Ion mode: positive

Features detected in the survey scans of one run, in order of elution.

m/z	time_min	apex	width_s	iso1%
359.240	8.55	7.1e3	25	19
230.141	8.57	3.8e3	8	-
118.122	8.58	8.1e3	6	-
413.474	8.59	2.8e4	3	7
149.023	8.59	1.5e4	4	-
429.239	8.59	8.9e3	4	27
167.034	8.59	3.8e3	4	-
280.095	8.60	4.3e3	16	-
121.028	8.60	4.1e3	3	-
189.113	8.62	4.4e3	115	-
248.055	8.64	4.9e3	10	-
220.026	8.65	6.9e3	15	-
247.163	8.65	4.0e3	3	-
234.040	8.65	2.1e4	153	16
669.414	8.65	3.9e3	16	-
550.627	8.66	7.7e3	5	41
804.549	8.66	1.8e4	14	43
459.301	8.66	9.0e3	3	29
403.238	8.67	4.5e3	3	-
504.357	8.68	4.3e3	4	42
230.141	8.71	3.7e3	3	-
354.286	8.72	4.5e3	17	-
248.055	8.73	4.2e3	3	-
217.107	8.74	9.9e3	2	-
247.167	8.74	3.8e3	3	18
321.313	8.75	6.8e3	3	26
236.073	8.77	4.8e3	4	-
230.144	8.78	3.7e3	2	-
220.026	8.80	6.3e3	6	-
248.055	8.81	3.9e3	8	-
312.326	8.83	1.4e4	4	19
441.298	8.86	9.3e3	7	26
261.133	8.86	9.2e3	3	-
220.023	8.86	6.0e3	7	16
229.142	8.86	8.2e3	7	-
419.312	8.87	4.2e3	6	27
220.026	8.88	5.6e3	3	-
520.509	8.89	7.2e3	8	36
560.498	8.90	4.7e3	8	39
236.070	8.90	3.8e3	4	-
229.142	8.96	6.7e3	3	-
209.203	9.00	2.6e4	2	-
284.296	9.00	2.3e4	2	-
332.334	9.00	1.8e4	2	-
312.327	9.00	1.2e4	2	-
167.994	9.00	8.6e3	2	-
212.072	9.00	6.0e3	1	-
318.931	9.00	5.2e3	2	-
122.095	9.00	3.8e3	2	-
229.139	9.02	8.6e3	5	-
761.580	9.05	4.1e3	3	-
229.142	9.08	7.7e3	3	-
220.023	9.13	5.5e3	4	-
102.091	9.14	4.1e3	40	-
147.931	9.16	2.1e4	65	-
220.026	9.16	5.5e3	3	-
220.023	9.18	5.1e3	3	-
149.931	9.19	2.1e4	64	-
229.142	9.22	7.3e3	7	-
236.070	9.22	3.7e3	2	-
732.551	9.29	5.0e3	42	-
229.142	9.30	7.0e3	3	-
229.139	9.36	7.3e3	8	-
279.096	9.37	9.3e3	2	-
236.073	9.42	3.9e3	7	-
220.026	9.43	5.1e3	5	-
220.023	9.45	5.1e3	4	-
220.026	9.49	5.2e3	1	-
209.203	9.50	2.3e4	3	-
338.342	9.50	1.1e4	2	-
310.313	9.50	9.2e3	1	-
141.000	9.50	8.1e3	1	-
316.929	9.50	7.8e3	2	-
167.994	9.50	6.6e3	2	-
318.927	9.50	4.2e3	2	-
359.238	9.51	5.4e3	8	20
786.597	9.51	4.7e3	36	-
188.957	9.51	3.8e3	65	-
808.580	9.52	3.6e3	19	-
236.070	9.52	4.4e3	7	-
220.023	9.53	5.5e3	15	-
136.021	9.53	5.5e3	103	-
761.585	9.53	4.2e3	25	30
531.406	9.55	2.6e4	4	-
532.399	9.55	1.0e4	3	34
236.070	9.59	4.5e3	3	16
359.238	9.67	4.7e3	6	-
236.070	9.72	4.8e3	7	-
220.026	9.75	5.9e3	3	-
359.238	9.78	4.3e3	2	-
416.363	9.89	5.7e3	5	30
236.070	9.97	5.3e3	8	-
123.092	9.98	1.5e4	145	-
209.203	10.00	2.5e4	2	-
312.328	10.00	1.2e4	2	-
77.038	10.00	1.1e4	3	-
310.313	10.00	9.1e3	2	-
316.933	10.00	8.9e3	2	-
140.999	10.00	8.0e3	1	-
167.991	10.00	3.8e3	2	-
808.576	10.01	3.7e3	11	-
158.027	10.03	3.7e3	38	-
189.113	10.06	3.9e3	37	-
236.073	10.08	5.7e3	3	-
137.107	10.12	4.8e3	132	-
558.485	10.15	1.8e4	4	36
518.492	10.15	1.0e4	5	35
236.073	10.17	5.9e3	2	-
247.167	10.18	3.7e3	8	-
429.372	10.21	1.7e4	5	-
163.098	10.21	3.9e3	27	-
430.379	10.21	1.2e4	6	25
247.163	10.25	3.6e3	5	-
279.096	10.27	9.7e3	2	-
137.105	10.39	4.0e3	2	-
137.108	10.48	4.8e3	10	-
164.118	10.49	4.6e3	15	-
152.117	10.50	4.1e3	57	-
141.001	10.50	1.3e4	2	-
370.354	10.50	7.1e3	1	-
280.096	10.50	6.8e3	3	-
167.993	10.50	5.1e3	2	-
111.091	10.51	2.1e4	4	8
138.103	10.51	1.4e4	16	-
150.102	10.51	9.2e3	9	-
274.273	10.51	5.2e3	2	-
139.096	10.51	3.8e3	51	-
109.075	10.51	8.0e3	145	-
97.076	10.52	1.2e4	4	-
149.082	10.54	5.2e3	116	-
279.092	10.56	1.2e4	19	-
185.115	10.56	1.1e4	8	-
338.340	10.57	4.2e3	7	31
337.103	10.57	3.9e3	3	-
106.059	10.58	3.0e4	1	-
361.234	10.58	2.3e4	3	-
145.263	10.58	1.8e4	1	-
229.141	10.58	1.6e4	4	-
149.931	10.58	1.4e4	2	-
121.966	10.58	1.4e4	2	-
326.875	10.58	8.7e3	3	-
301.076	10.58	7.6e3	3	20
123.963	10.58	6.6e3	2	-
425.213	10.58	6.5e3	3	26
316.931	10.58	4.7e3	3	-
62.930	10.58	3.9e3	2	-
118.122	10.58	2.8e4	6	-
669.416	10.58	2.4e4	2	31
217.104	10.58	2.3e4	3	-
166.107	10.58	1.9e4	6	-
359.239	10.58	1.8e4	3	19
236.070	10.58	1.5e4	4	-
463.217	10.58	1.1e4	2	24
532.383	10.58	1.0e4	4	30
713.442	10.58	1.0e4	2	-
189.113	10.58	9.8e3	4	-
421.207	10.58	8.9e3	2	-
447.902	10.58	8.6e3	2	-
218.148	10.58	8.4e3	4	-
191.128	10.58	6.3e3	2	-
204.123	10.58	6.3e3	3	-
177.113	10.58	5.8e3	6	-
488.355	10.58	5.4e3	4	-
879.734	10.58	4.7e3	3	64
515.891	10.58	3.7e3	2	-
561.412	10.58	3.6e3	2	-
148.087	10.59	1.6e4	3	-
576.408	10.59	1.2e4	3	-
620.435	10.59	9.5e3	3	29
207.125	10.59	6.9e3	2	-
162.102	10.59	6.7e3	15	-
664.460	10.59	6.2e3	3	-
190.107	10.59	4.8e3	16	-
610.182	10.59	4.4e3	2	-
723.489	10.59	2.7e4	3	-
393.209	10.59	2.4e4	1	-
437.234	10.59	2.0e4	2	-
901.571	10.59	1.9e4	1	-
309.088	10.59	1.8e4	1	-
872.536	10.59	1.7e4	2	-
797.515	10.59	1.6e4	2	-
163.098	10.59	1.1e4	8	-
327.200	10.59	7.2e3	1	-
213.112	10.59	5.7e3	2	-
723.496	10.60	3.0e4	2	-
816.580	10.60	3.0e4	2	45
818.592	10.60	2.4e4	2	28
769.568	10.60	2.2e4	2	-
858.588	10.60	2.1e4	2	-
828.549	10.60	1.8e4	1	-
749.514	10.60	1.2e4	2	-
896.544	10.60	1.2e4	2	-
771.501	10.60	8.9e3	2	-
898.544	10.60	7.0e3	2	-
866.512	10.60	6.9e3	2	-
829.533	10.60	6.7e3	2	-
695.458	10.60	6.1e3	2	-
718.575	10.60	3.1e4	2	41
474.831	10.60	3.1e4	1	-
494.810	10.60	2.6e4	1	-
